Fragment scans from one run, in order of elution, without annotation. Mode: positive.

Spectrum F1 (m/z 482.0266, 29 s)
<productMz>480.147 479.150 400.171 382.083 381.080 305.073 301.017 296.065 258.110 245.049 210.026 186.124 144.065 141.913 139.914 138.092 134.045 133.060 132.101 121.064 112.085 104.107</productMz>
<h>7 11 4 4 28 5 4 4 6 6 4 4 6 9 100 6 4 16 4 12 6 6</h>

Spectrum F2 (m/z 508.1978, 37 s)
<productMz>488.174 327.127 326.124 308.114 280.117 212.103 182.080 168.065 167.089 166.086 149.060 147.044 136.075 133.060 132.101 131.048 130.065 127.039 123.044 121.083 120.080 103.053</productMz>
<h>3 2 6 2 1 1 2 5 10 100 3 1 2 1 1 4 1 1 2 6 87 6</h>

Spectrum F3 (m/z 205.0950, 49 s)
<productMz>189.074 188.071 170.060 160.095 160.076 159.092 147.063 146.060 145.084 144.080 143.073 142.065 140.049 132.081 130.065 128.049 119.068 118.065 117.057 116.060 115.054 103.054</productMz>
<h>11 100 7 1 1 10 10 98 1 21 19 10 2 13 15 2 3 45 29 4 36 4</h>

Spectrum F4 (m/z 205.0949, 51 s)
<productMz>189.074 188.071 170.060 160.095 160.076 159.092 147.063 146.060 145.084 144.081 143.073 142.065 132.081 130.065 128.049 119.068 118.065 117.057 116.060 115.054 105.069 103.054</productMz>
<h>11 100 7 2 2 14 10 100 2 22 19 11 11 15 2 4 44 27 5 33 1 3</h>

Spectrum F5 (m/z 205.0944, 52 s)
<productMz>189.074 188.071 170.060 160.076 159.092 147.063 146.060 145.084 144.080 143.073 142.065 133.083 132.081 130.065 128.049 119.068 118.065 117.057 116.060 115.054 105.069 103.053</productMz>
<h>10 100 7 1 14 10 98 2 20 17 11 1 11 14 2 4 44 24 4 31 1 3</h>

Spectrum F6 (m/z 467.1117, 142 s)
<productMz>467.117 465.231 447.036 407.093 406.117 405.114 365.121 362.045 300.078 299.074 291.004 282.068 281.064 185.041 148.077 137.024 122.081 119.049 105.070 104.069 99.947 97.028</productMz>
<h>99 4 3 4 5 5 5 4 4 9 5 4 11 7 4 4 100 3 3 5 3 7</h>

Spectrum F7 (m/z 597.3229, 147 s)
<productMz>597.329 595.314 421.284 305.188 287.056 245.234 235.117 234.113 179.061 178.058 177.054 173.129 171.149 155.118 149.059 146.033 145.028 130.142 129.138 117.033 112.112 100.075</productMz>
<h>100 7 2 1 1 2 2 14 1 6 62 1 3 3 1 3 26 1 4 4 6 2</h>

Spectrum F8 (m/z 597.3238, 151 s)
<productMz>597.328 595.313 535.141 422.282 421.282 305.186 245.235 235.115 234.113 178.058 177.054 171.149 163.037 155.119 149.060 146.032 145.028 129.138 117.033 112.111 105.033 100.075</productMz>
<h>100 3 1 1 2 2 1 2 18 5 43 2 1 1 2 2 21 3 4 4 1 2</h>

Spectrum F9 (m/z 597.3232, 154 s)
<productMz>597.328 580.219 503.300 445.296 421.281 305.187 245.234 235.117 234.113 178.057 177.055 176.071 171.149 149.060 146.032 145.028 129.138 122.081 118.036 117.033 112.112 100.075</productMz>
<h>100 1 1 1 2 2 3 2 18 4 58 1 4 2 3 27 5 2 1 8 3 2</h>

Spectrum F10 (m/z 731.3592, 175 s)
<productMz>731.365 729.349 555.317 537.307 408.144 379.270 325.108 306.189 305.186 235.115 234.113 233.129 178.058 177.055 155.118 149.059 146.031 145.028 130.141 129.138 117.033 112.112</productMz>
<h>100 8 2 1 1 1 1 2 13 3 23 2 6 46 3 1 1 17 1 10 3 4</h>

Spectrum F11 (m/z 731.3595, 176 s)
<productMz>731.365 729.349 555.318 537.307 379.271 306.189 305.186 248.128 235.116 234.113 233.128 178.058 177.055 155.118 149.060 146.032 145.028 130.141 129.138 117.033 112.111</productMz>
<h>100 4 2 1 2 4 15 1 4 35 3 6 63 4 1 2 20 1 13 5 6</h>

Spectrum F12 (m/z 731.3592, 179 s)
<productMz>731.366 729.349 556.322 555.319 379.271 306.190 305.186 235.117 234.113 233.129 178.058 177.055 155.118 149.059 146.031 145.028 130.141 129.138 117.033 112.111</productMz>
<h>100 1 1 2 1 2 15 4 28 2 5 50 3 1 2 18 1 9 4 4</h>

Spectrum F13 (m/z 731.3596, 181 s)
<productMz>731.365 729.349 555.318 379.270 306.190 305.186 235.116 234.113 233.129 178.058 177.055 155.118 149.059 146.031 145.028 129.138 117.033 112.112</productMz>
<h>100 1 1 1 3 19 6 45 4 7 72 3 1 2 23 13 4 6</h>

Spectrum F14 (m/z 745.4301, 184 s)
<productMz>745.435 717.440 587.328 448.253 377.181 349.187 329.181 302.152 301.188 287.152 259.156 253.166 249.123 230.114 228.135 177.055 173.091 140.080 129.102 120.080 115.086 112.087</productMz>
<h>100 2 2 1 2 1 1 2 2 2 3 5 2 4 2 2 3 2 2 3 2 3</h>

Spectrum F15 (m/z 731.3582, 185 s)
<productMz>731.366 729.351 555.319 537.306 379.271 306.191 305.187 248.128 236.119 235.117 234.113 233.129 178.058 177.055 155.118 149.059 146.032 145.028 129.138 117.033 112.112</productMz>
<h>100 1 1 1 1 2 15 1 1 4 37 3 7 60 3 1 2 21 10 5 4</h>

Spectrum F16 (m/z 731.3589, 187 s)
<productMz>731.365 729.349 555.317 537.307 379.271 306.190 305.186 248.125 236.119 235.116 234.113 233.129 218.106 178.058 177.055 155.117 149.060 146.031 145.028 129.138 117.033 112.112</productMz>
<h>100 2 1 1 1 3 14 1 1 4 32 4 1 7 60 2 1 2 17 8 3 5</h>

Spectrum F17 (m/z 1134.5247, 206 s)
<productMz>1134.531 842.393 612.281 529.244 501.249 488.251 465.242 432.190 431.173 430.177 415.165 378.148 374.155 373.154 366.176 309.159 304.130 295.110 245.095 181.098 175.037 158.964</productMz>
<h>100 3 5 9 8 4 4 4 3 6 6 3 4 9 3 6 3 5 10 6 4 4</h>

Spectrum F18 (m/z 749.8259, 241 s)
<productMz>749.830 747.833 733.816 732.822 731.818 729.820 403.943 378.930 377.936 376.932 374.935 298.013 296.015 293.895 292.887 290.889 278.847 233.092 214.977 212.979 133.051 111.055</productMz>
<h>74 48 14 8 28 21 10 30 16 100 45 12 14 11 10 8 12 8 17 21 10 48</h>

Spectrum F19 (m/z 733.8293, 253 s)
<productMz>733.835 731.837 729.840 701.808 405.958 403.961 380.946 379.949 378.947 376.949 361.920 359.922 355.896 280.882 280.845 278.884 278.847 276.886 276.849 199.965 197.967 111.055</productMz>
<h>100 61 11 8 9 7 17 6 50 28 20 9 11 19 6 52 11 23 6 24 22 14</h>

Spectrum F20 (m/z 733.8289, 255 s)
<productMz>733.834 731.836 729.838 701.807 699.809 405.957 380.946 379.951 378.947 376.949 363.919 361.921 359.924 355.895 280.880 278.884 278.848 276.886 276.850 199.967 197.967 111.054</productMz>
<h>100 60 10 8 7 11 16 6 41 22 9 16 10 6 16 55 20 23 9 18 28 16</h>

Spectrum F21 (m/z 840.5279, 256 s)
<productMz>840.532 614.363 586.373 580.383 501.285 467.295 444.256 439.304 398.237 373.225 370.248 355.233 297.193 294.216 285.155 242.149 226.155 217.132 199.178 130.105 129.102 120.080</productMz>
<h>100 2 2 3 2 2 3 4 2 2 2 2 3 3 3 3 6 2 3 2 7 3</h>

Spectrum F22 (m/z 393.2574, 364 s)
<productMz>393.261 391.246 391.146 391.075 390.257 390.236 353.164 353.129 352.128 351.125 333.113 325.170 324.165 323.160 219.174 167.033 155.009 149.023 147.081 122.031 117.068 107.965</productMz>
<h>100 1 1 4 1 1 1 1 2 2 2 1 4 15 1 3 1 21 1 1 1 1</h>

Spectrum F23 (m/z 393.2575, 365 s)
<productMz>393.261 391.208 391.073 390.254 375.113 352.129 351.127 335.152 333.116 324.161 323.160 313.170 194.973 167.034 155.011 150.026 149.023 144.063 131.974 121.028 120.985 107.966</productMz>
<h>100 2 2 1 1 2 2 1 1 1 12 2 1 4 1 2 21 1 1 2 1 1</h>

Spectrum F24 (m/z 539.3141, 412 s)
<productMz>539.318 537.339 537.304 483.248 270.979 264.240 226.950 184.888 135.002 127.037 104.106</productMz>
<h>100 20 1 1 1 1 1 1 1 1 1</h>

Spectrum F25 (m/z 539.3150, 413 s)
<productMz>539.319 537.339 483.250 339.188 331.173 317.207 264.240 226.950 201.047 199.093 188.069 185.044 171.062 162.998 158.963 136.060 135.003 128.953 127.035 111.041 107.966 104.107</productMz>
<h>100 37 1 1 1 1 1 1 1 1 1 1 2 1 1 1 1 1 1 1 1 2</h>

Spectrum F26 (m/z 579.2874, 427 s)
<productMz>579.292 562.287 561.283 425.292 338.278 337.273 317.063 306.895 304.893 302.145 301.141 263.237 245.224 226.952 184.890 158.964 155.010 135.003 128.952 109.099 107.966 98.983</productMz>
<h>10 5 12 9 23 63 16 5 6 20 100 18 14 17 8 10 63 9 8 6 8 36</h>

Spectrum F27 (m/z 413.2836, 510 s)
<productMz>413.287 411.473 410.472 410.270 329.326 328.082 301.142 299.128 277.915 242.847 229.001 226.950 218.921 216.924 184.888 158.964 144.928 140.066 135.004 129.987 120.985 107.966</productMz>
<h>100 1 1 1 1 1 1 1 1 2 1 2 2 6 3 3 1 1 2 2 1 2</h>

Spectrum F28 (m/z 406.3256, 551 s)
<productMz>406.330 362.328 361.328 360.324 356.102 339.157 270.979 268.850 267.969 267.097 252.879 250.179 236.162 218.920 184.889 165.020 158.965 136.008 135.003 132.987 128.953 118.973</productMz>
<h>100 2 16 65 1 4 2 1 2 2 1 4 3 1 5 2 3 2 15 3 3 1</h>

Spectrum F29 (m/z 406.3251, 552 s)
<productMz>406.330 403.247 403.089 362.330 361.328 360.324 339.158 301.174 270.981 268.103 267.098 250.180 236.161 216.921 184.890 158.965 150.091 144.064 140.068 135.003 132.987 129.986</productMz>
<h>100 1 1 2 16 60 2 1 1 1 1 2 1 1 2 1 1 2 1 6 2 1</h>

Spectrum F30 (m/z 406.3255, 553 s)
<productMz>406.330 362.331 361.328 360.325 339.157 270.979 269.867 252.878 250.180 184.889 158.963 135.003 132.987 129.987 107.967</productMz>
<h>100 2 10 65 2 1 1 1 1 2 1 7 1 1 1</h>

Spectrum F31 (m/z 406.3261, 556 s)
<productMz>406.330 403.320 361.328 360.325 339.159 270.980 269.868 267.099 252.875 250.178 226.952 216.926 200.864 184.981 184.889 165.022 158.966 136.007 135.003 132.988 128.953 107.966</productMz>
<h>100 1 11 65 2 1 3 2 2 1 1 1 1 2 4 1 1 1 10 2 2 1</h>

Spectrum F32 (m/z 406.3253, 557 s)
<productMz>406.330 362.331 361.328 360.324 360.294 340.161 339.157 269.867 268.853 267.098 252.877 216.924 203.066 201.865 200.861 184.889 158.965 135.003 132.987 128.954 118.972 107.966</productMz>
<h>100 2 10 60 1 1 2 1 2 4 4 1 1 1 1 5 3 16 3 1 2 2</h>

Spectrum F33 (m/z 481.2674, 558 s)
<productMz>481.274 479.441 479.347 479.282 479.217 451.281 450.277 449.278 448.275 408.206 407.200 345.900 239.151 226.952 216.923 185.890 184.889 158.964 144.064 135.004 128.954 120.987</productMz>
<h>20 3 3 6 7 3 9 28 100 6 13 3 4 12 17 3 11 11 6 6 8 3</h>

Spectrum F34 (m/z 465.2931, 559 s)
<productMz>465.299 463.281 463.251 458.162 447.286 433.305 432.301 417.276 392.229 391.226 270.979 264.933 260.951 256.965 226.953 200.865 184.889 158.965 135.002 132.988 128.954 107.967</productMz>
<h>30 9 13 10 6 29 100 27 14 29 17 6 7 6 33 6 14 33 13 8 13 24</h>

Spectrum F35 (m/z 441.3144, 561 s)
<productMz>441.320 439.337 439.271 439.226 407.295 308.891 306.893 260.890 243.943 240.917 238.909 236.887 226.951 218.919 216.923 184.890 158.964 149.133 140.069 135.002 128.954 107.966</productMz>
<h>100 1 1 1 2 1 4 2 1 1 3 1 7 1 4 5 11 1 1 2 2 4</h>

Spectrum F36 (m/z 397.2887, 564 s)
<productMz>397.294 394.257 357.150 327.228 270.978 260.948 243.940 242.924 242.848 226.954 219.175 203.068 184.890 175.953 163.110 158.965 135.003 132.988 128.952 123.941 122.925 107.966</productMz>
<h>100 1 1 1 1 1 1 1 1 1 1 1 2 1 1 4 3 1 1 2 1 1</h>

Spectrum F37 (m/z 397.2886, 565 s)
<productMz>397.293 395.238 395.218 394.258 365.249 348.255 219.175 184.889 175.033 174.938 163.112 158.964 144.063 137.059 135.003 133.103 132.987 128.954 123.941 117.070 107.966 106.950</productMz>
<h>100 1 1 2 1 1 1 3 1 1 1 5 1 1 4 1 1 2 3 1 2 2</h>

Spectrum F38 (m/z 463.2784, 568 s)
<productMz>463.283 461.324 461.266 406.335 391.224 378.218 346.792 265.966 260.951 259.914 256.963 243.940 226.952 184.890 158.965 135.004 132.986 129.988 128.954 120.986 120.002 107.967</productMz>
<h>100 2 4 2 2 2 2 3 3 3 4 4 19 6 10 6 3 3 4 3 2 9</h>

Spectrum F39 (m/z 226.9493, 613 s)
<productMz>225.196 208.191 208.058 207.186 171.974 159.003 158.964 148.961 143.958 135.092 123.090 122.081 121.075 118.967 116.971 115.963 114.956 109.075 108.080 105.033 96.068 95.060</productMz>
<h>41 16 4 100 3 4 83 5 6 4 6 4 18 5 4 4 9 5 3 3 16 67</h>

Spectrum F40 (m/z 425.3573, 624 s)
<productMz>425.361 422.331 422.293 355.152 299.166 291.045 227.958 226.952 219.924 218.921 217.927 216.924 184.889 162.999 158.965 150.976 135.002</productMz>
<h>100 1 1 1 1 1 1 10 1 10 1 2 1 1 6 1 2</h>

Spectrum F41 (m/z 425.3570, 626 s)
<productMz>425.361 423.254 357.149 310.835 291.045 243.944 232.896 228.956 227.956 226.952 222.871 218.920 217.926 216.925 195.122 184.890 162.998 159.967 158.964 150.977 135.003 107.969</productMz>
<h>100 1 1 1 1 1 1 2 1 12 1 17 1 1 1 1 1 1 7 1 3 1</h>

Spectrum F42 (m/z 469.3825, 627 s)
<productMz>469.388 465.370 404.075 403.072 335.085 268.963 267.098 266.969 265.964 264.928 226.952 216.924 200.953 198.994 197.978 163.000 158.965 135.003 132.988 129.987 128.952 107.968</productMz>
<h>100 2 3 4 3 2 3 2 15 4 10 5 2 3 2 2 5 4 5 12 6 2</h>

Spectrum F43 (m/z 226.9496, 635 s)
<productMz>225.196 209.207 208.190 207.186 193.154 181.075 159.968 158.964 157.084 143.116 140.050 130.066 121.076 120.065 109.076 108.068 96.065 95.060</productMz>
<h>18 2 10 51 3 2 6 100 2 2 2 2 10 2 2 3 5 49</h>

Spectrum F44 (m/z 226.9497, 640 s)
<productMz>225.197 225.163 225.129 210.097 208.190 207.186 187.074 176.977 167.145 159.967 158.964 151.147 130.065 122.080 121.076 107.061 106.054 96.066 95.060</productMz>
<h>26 2 2 2 14 60 2 2 2 3 100 2 2 3 14 3 3 7 39</h>

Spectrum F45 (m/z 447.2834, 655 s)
<productMz>447.288 445.312 445.279 445.242 444.338 443.335 390.217 294.936 264.929 244.927 243.942 242.926 228.958 227.955 226.952 175.955 175.035 174.938 158.964 128.953 107.966 106.951</productMz>
<h>100 1 1 1 2 4 1 1 2 1 15 24 1 1 33 2 1 8 19 5 14 6</h>

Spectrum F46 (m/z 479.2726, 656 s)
<productMz>479.278 461.429 451.283 448.292 313.141 297.143 296.139 295.131 270.978 243.944 226.952 218.920 216.923 211.034 207.135 206.127 158.964 149.057 136.006 135.003 107.966 106.950</productMz>
<h>85 6 11 8 8 12 57 100 34 10 20 5 26 6 8 9 37 16 6 42 9 5</h>

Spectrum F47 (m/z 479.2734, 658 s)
<productMz>479.277 475.285 345.203 297.141 296.136 295.131 271.983 270.979 254.949 243.946 226.952 218.921 216.922 206.897 174.939 158.964 149.057 136.008 135.003 128.952 118.972 106.949</productMz>
<h>79 18 11 12 35 87 19 55 12 15 88 10 56 12 14 42 22 10 100 10 11 11</h>

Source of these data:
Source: Tradescantia virginiana
Acquired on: maXis
Preparation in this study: Freeze-dried plant material extracted three times with methanol; analysed on a maXis QTOF mass spectrometer.
Method: maXis QTOF
Material: root
Extract: methanol
Title: Tradescantia virginiana aerial and root extracts
Keywords: Plant, Extracts
